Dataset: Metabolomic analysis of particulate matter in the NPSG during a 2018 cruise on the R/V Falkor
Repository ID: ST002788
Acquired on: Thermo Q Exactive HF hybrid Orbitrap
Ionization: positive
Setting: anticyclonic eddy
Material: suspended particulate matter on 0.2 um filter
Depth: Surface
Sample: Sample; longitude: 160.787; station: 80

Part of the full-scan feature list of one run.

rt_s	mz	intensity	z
794	133.028	1.7e7	-
794	465.926	9.2e6	1
794	248.022	7.7e6	-
794	276.965	5.5e6	-
794	391.959	5.3e6	1
794	94.046	4.2e6	-
794	350.932	3.8e6	1
794	363.016	3.3e6	-
794	580.920	3.2e6	1
794	695.914	2.7e6	1
794	478.010	2.4e6	1
794	593.004	2.3e6	1
794	707.998	1.6e6	1
794	292.942	1.6e6	-
794	218.975	1.3e6	-
794	366.910	1.2e6	-
794	204.995	1.2e6	1
794	368.943	1.1e6	-
794	810.908	1.0e6	1
794	294.975	1.0e6	1
794	203.998	9.4e5	-
794	481.904	9.3e5	-
794	367.959	7.2e5	1
794	95.044	7.1e5	-
794	293.991	6.1e5	1
794	448.900	5.6e5	1
794	252.965	5.6e5	-
794	496.866	5.3e5	1
794	319.988	4.9e5	-
794	318.992	3.5e5	-
794	469.918	3.5e5	-
795	230.995	2.0e6	-
795	278.962	1.2e6	-
795	420.901	7.2e5	-
795	365.011	4.6e5	-
795	422.898	3.1e5	-
797	94.546	5.2e5	-
798	202.997	8.2e6	-
798	221.008	2.7e6	1
798	393.955	1.3e6	-
798	494.869	1.1e6	1
798	277.965	7.6e5	-
799	251.991	3.5e5	-
800	244.024	8.5e6	1
800	260.001	1.3e6	1
800	144.982	2.8e6	1
800	123.081	1.9e6	1
800	265.004	1.5e6	-
800	353.936	9.9e5	-
800	183.102	5.3e5	-
800	227.128	4.6e5	1
800	139.075	4.4e5	-
800	355.935	4.4e5	-
800	121.102	4.3e5	-
800	137.096	4.1e5	-
800	124.087	3.3e5	-
800	211.133	3.1e5	-
801	212.095	1.9e6	1
801	223.005	4.0e5	-
813	223.977	4.0e5	-
818	250.988	1.6e7	-
818	282.279	4.1e5	-
819	338.342	9.2e5	-
819	74.097	8.9e5	1
819	109.065	3.8e5	-
820	114.092	4.1e5	-
820	268.015	1.2e6	-
823	115.076	3.2e5	-
827	169.086	7.9e5	-
827	95.086	4.5e5	-
831	109.102	3.3e5	-
831	284.004	3.3e5	1
832	224.979	3.2e5	-
837	312.041	5.0e5	-
838	296.046	9.6e5	1
843	94.546	3.3e5	-
862	94.546	3.4e5	-
875	182.032	5.0e5	-
877	181.031	2.0e6	-
894	87.092	4.4e5	-
939	170.068	7.5e5	2
944	61.040	8.5e5	-
951	313.001	3.7e5	-
964	118.087	1.3e6	-
1002	166.046	9.8e5	-
1002	183.029	5.9e5	-
1006	175.119	1.2e6	1
1015	225.021	4.4e5	-
1015	239.022	3.6e5	-
1039	155.982	6.0e5	-
1048	199.042	4.2e5	-
1049	94.546	3.2e5	-
1053	139.018	3.5e6	1
1053	197.009	7.2e5	-
1060	158.015	3.8e5	-
1085	97.992	3.3e6	-
1085	100.025	2.3e6	-
1085	82.014	1.9e6	-
1085	102.022	3.6e5	-
1085	84.012	3.5e5	-
1091	142.052	6.2e5	-
1126	151.035	5.8e5	-
1147	118.035	3.1e5	-
1154	101.026	3.3e5	-
1174	96.958	7.5e5	-
1174	137.984	6.0e5	-
1174	163.033	5.0e5	-
1174	123.007	4.9e5	-
1176	122.007	3.7e6	1
1177	161.999	3.5e5	-
1178	284.927	4.2e5	1
1179	120.973	4.0e6	1
1179	61.040	8.4e5	-
1179	244.935	3.2e5	-
1184	186.944	8.4e6	-
1184	83.061	7.6e5	-
1184	136.950	5.2e5	-
1184	272.970	4.7e5	-
1184	203.956	4.0e5	-
1184	202.922	2.1e6	-
1184	62.061	1.8e6	-
1184	188.942	1.2e6	-
1184	162.929	1.2e6	-
1184	293.909	8.7e5	-
1185	122.097	1.2e6	-
1185	334.865	3.5e5	-
1186	226.937	6.2e6	1
1186	268.893	1.4e6	-
1186	294.906	7.8e5	-
1187	292.908	6.0e6	-
1187	187.945	1.0e6	1
1187	308.886	9.6e5	-
1187	242.914	3.2e5	-
1188	252.917	5.7e5	-
1190	105.043	3.3e5	-
1193	358.880	4.2e6	-
1193	424.852	7.7e5	-
1193	530.815	1.2e6	-
1194	62.061	1.9e6	-
1196	118.087	1.1e6	-
1196	94.546	3.7e5	-
1197	399.874	4.1e5	-
1198	359.881	6.2e5	-
1198	440.829	3.2e5	-
1202	398.873	2.3e6	-
1202	118.087	1.0e6	-
1202	332.901	8.4e5	-
1202	465.846	4.9e5	-
1202	372.894	3.8e5	-
1202	400.870	3.6e5	-
1204	444.855	3.6e5	-
1205	414.850	4.5e5	-
1205	531.817	4.1e5	-
1206	374.858	8.5e5	-
1206	676.774	6.6e5	-
1210	504.837	4.9e5	-
1210	572.807	3.6e5	-
1210	570.810	1.2e6	-
1210	477.842	5.1e5	-
1211	464.845	2.8e6	-
1212	360.877	5.8e5	-
1212	546.795	3.7e5	-
1226	466.842	7.9e5	-
1227	120.972	1.7e6	-
1227	480.821	3.2e5	-
1236	62.061	1.2e6	-
1239	102.034	4.3e5	-
1239	94.546	4.1e5	-
1241	78.956	1.2e6	-
1242	60.045	3.0e5	-
1249	593.832	4.9e5	-
1250	652.763	3.8e5	-
1250	572.852	3.4e5	-
1251	742.757	1.2e6	-
1252	819.789	5.1e5	-
1253	276.915	1.5e6	-
1253	770.314	7.9e5	-
1253	448.850	5.4e5	-
1253	870.702	3.6e5	-
1253	699.797	3.4e5	-
1254	342.887	9.7e5	-
1254	94.546	5.2e5	-
1256	815.748	4.5e5	-
1256	790.323	3.3e5	-
1257	519.839	6.6e5	-
1257	686.832	4.2e5	-
1257	622.358	3.1e5	-
1258	425.868	6.7e5	-
1258	128.576	5.2e5	-
1258	129.332	5.2e5	-
1258	550.870	4.0e5	-
1259	486.839	1.1e7	-
1259	552.811	9.4e6	-
1259	643.839	2.6e6	-
1259	720.776	2.1e6	-
1259	791.794	1.1e6	-
1259	751.775	5.2e5	-
1259	823.295	4.9e5	-
1260	234.918	1.1e8	1
1260	168.946	5.3e7	1
1260	592.803	3.3e6	-
1260	804.759	1.6e6	1
1260	747.831	1.5e6	-
1260	319.904	1.0e6	-
1260	550.838	9.8e5	-
1260	603.819	9.4e5	1
1260	82.538	7.5e5	-
1260	667.794	7.1e5	-
1260	594.802	6.7e5	-
1260	855.766	6.2e5	-
1260	644.340	5.7e5	-
1260	697.322	4.9e5	-
1260	762.766	4.8e5	-
1260	866.760	4.5e5	-
1261	709.784	6.4e5	-
1261	611.869	5.1e5	-
1261	298.923	4.2e5	-
1261	711.757	4.0e5	-
1261	876.277	3.2e5	-
1261	413.861	3.2e5	-
1262	424.865	1.3e7	-
1262	716.830	8.9e6	1
1262	654.830	6.7e6	-
1262	676.812	4.9e6	-
1262	354.895	2.4e6	-
1262	780.803	2.0e6	-
1262	749.803	1.3e6	-
1262	698.766	1.2e6	-
1262	875.776	9.0e5	-
1262	675.341	8.6e5	-
1262	771.785	6.7e5	-
1262	761.294	3.3e5	2
1262	677.312	3.0e5	-
1263	274.910	8.7e7	-
1263	340.882	4.5e7	1
1263	380.875	2.8e7	-
1263	446.846	2.0e7	-
1263	486.865	1.0e7	-
1263	738.812	4.4e6	1
1263	658.775	3.9e6	-
1263	674.839	3.5e6	-
1263	822.794	3.4e6	-
1263	758.821	3.3e6	-
1263	685.830	3.1e6	-
1263	769.812	2.9e6	1
1263	665.821	1.4e6	1
1263	634.820	1.1e6	-
1263	633.851	9.9e5	-
1263	645.811	8.7e5	-
1263	499.828	7.5e5	-
1263	302.905	6.7e5	-
1263	695.852	5.1e5	1
1263	602.349	4.9e5	-
1263	812.804	4.5e5	-
1263	886.766	3.8e5	-
1263	455.865	3.8e5	-
1263	666.322	3.5e5	2
1263	554.815	3.4e5	-
1263	393.865	3.4e5	-
1263	834.286	3.0e5	-
1263	212.936	6.1e6	-
1263	130.958	3.0e6	-
1263	605.793	8.3e5	-
1263	579.866	6.2e5	-
1263	678.777	6.1e5	-
1263	843.806	5.4e5	-
1263	404.887	4.7e5	-
1263	781.304	4.3e5	-
1263	708.313	3.3e5	-
1264	760.794	1.9e6	1
1264	527.887	9.8e5	-
1264	759.323	7.3e5	-
1264	779.834	4.9e5	-
1264	526.834	4.7e5	-
1264	835.757	4.2e5	-
1265	793.766	4.4e5	-
1266	656.802	8.9e5	-
1266	487.868	8.0e5	-
1266	129.332	4.3e5	-
1266	783.778	3.3e5	-
1267	592.829	5.1e6	-
1267	601.848	2.4e6	-
1267	833.785	1.1e6	-
1267	571.851	7.0e5	-
1267	528.888	5.7e5	-
1267	487.843	5.7e5	-
1267	106.972	4.9e5	-
1267	824.766	4.4e5	-
1267	615.814	3.7e5	-
1268	442.901	2.0e6	-
1268	862.814	1.3e6	-
1268	297.922	9.2e5	-
1268	251.944	7.3e5	-
1268	553.814	6.7e5	-
1268	846.748	3.9e5	-
1268	874.306	3.5e5	-
1269	801.815	9.0e5	-
1269	873.805	8.3e5	-
1270	541.819	1.4e6	-
1270	812.305	7.1e5	-
1270	823.796	5.9e5	-
1270	423.880	3.7e5	-
1270	129.333	3.2e5	-
1270	171.099	3.0e5	-
1271	694.848	5.0e6	-
1271	884.795	3.1e6	1
1271	764.739	1.6e6	-
1271	707.812	1.5e6	1
1271	581.838	1.3e6	-
1271	864.785	1.3e6	1
1271	844.776	1.1e6	-
1271	831.813	1.1e6	-
1271	718.802	9.7e5	-
1271	802.783	8.3e5	-
1271	320.904	7.4e5	-
1271	157.084	6.4e5	-
1271	170.950	5.8e5	-
1271	634.852	4.1e5	-
1271	426.869	4.1e5	-
1271	342.898	3.9e5	-
1271	689.775	3.8e5	-
1272	655.833	7.8e5	-
1272	728.323	6.8e5	-
1272	832.314	3.0e5	-
1273	62.982	5.5e7	-
1273	169.980	1.1e6	-
1273	317.916	7.4e5	-
1274	130.134	3.0e5	-
1275	528.856	1.0e6	-
1275	497.856	9.1e5	-
1275	583.811	7.3e5	-
1275	885.296	4.2e5	-
1275	675.841	4.2e5	-
1275	659.778	3.8e5	-
1275	841.771	3.7e5	-
1275	728.824	3.6e5	-
1275	211.952	3.5e5	-
1275	90.977	3.2e5	-
1276	208.939	7.6e6	-
1276	420.867	3.4e6	1
1276	94.046	3.3e6	-
1276	358.893	2.7e6	-
1276	853.795	2.2e6	-
1276	447.850	1.0e6	-
1276	633.349	5.7e5	-
1276	677.815	5.0e5	-
1276	357.909	4.0e5	-
1277	655.331	4.0e5	-
1278	508.847	6.4e6	1
1278	549.869	8.8e5	-
1278	398.886	7.4e5	-
1278	466.857	5.2e5	-
1278	591.358	3.9e5	-
1278	127.970	3.8e5	-
1278	318.900	2.3e7	-
1278	614.812	3.9e6	-
1278	811.803	2.5e6	-
1278	696.821	2.2e6	1
1278	612.839	2.0e6	-
1278	705.839	1.8e6	-
1278	590.857	1.8e6	-
1278	782.776	1.7e6	-
1278	381.878	1.2e6	-
1278	729.794	8.7e5	-
1278	687.803	8.2e5	-
1278	717.332	7.9e5	-
1278	843.306	7.4e5	-
1278	854.296	6.4e5	2
1278	813.777	6.3e5	-
1278	740.784	5.6e5	-
1278	517.866	5.5e5	-
1278	105.988	5.0e5	-
1278	739.313	4.9e5	-
1278	488.842	4.3e5	-
1278	613.340	4.2e5	-
1278	748.332	4.0e5	-
1278	664.350	3.4e5	-
1279	64.017	1.6e7	-
1279	274.936	3.9e6	-
1279	105.043	1.6e6	-
1279	78.956	1.6e6	-
1279	104.009	4.6e5	-
1279	94.546	4.4e5	-
1279	236.933	4.2e5	-
1279	408.869	4.0e5	-
1279	706.341	3.9e5	-
1279	865.286	3.5e5	-
1279	700.766	3.2e5	-
1280	128.954	4.2e8	1
1280	402.883	1.6e7	1
1280	800.813	6.6e6	-
1280	314.903	5.6e6	-
1280	358.919	3.9e6	-
1280	636.794	3.7e6	-
1280	663.848	1.7e6	-
1280	686.332	5.8e5	-
1280	209.973	4.3e5	-
1280	602.849	3.6e5	-
1280	837.730	3.5e5	-
1281	296.918	1.7e7	-
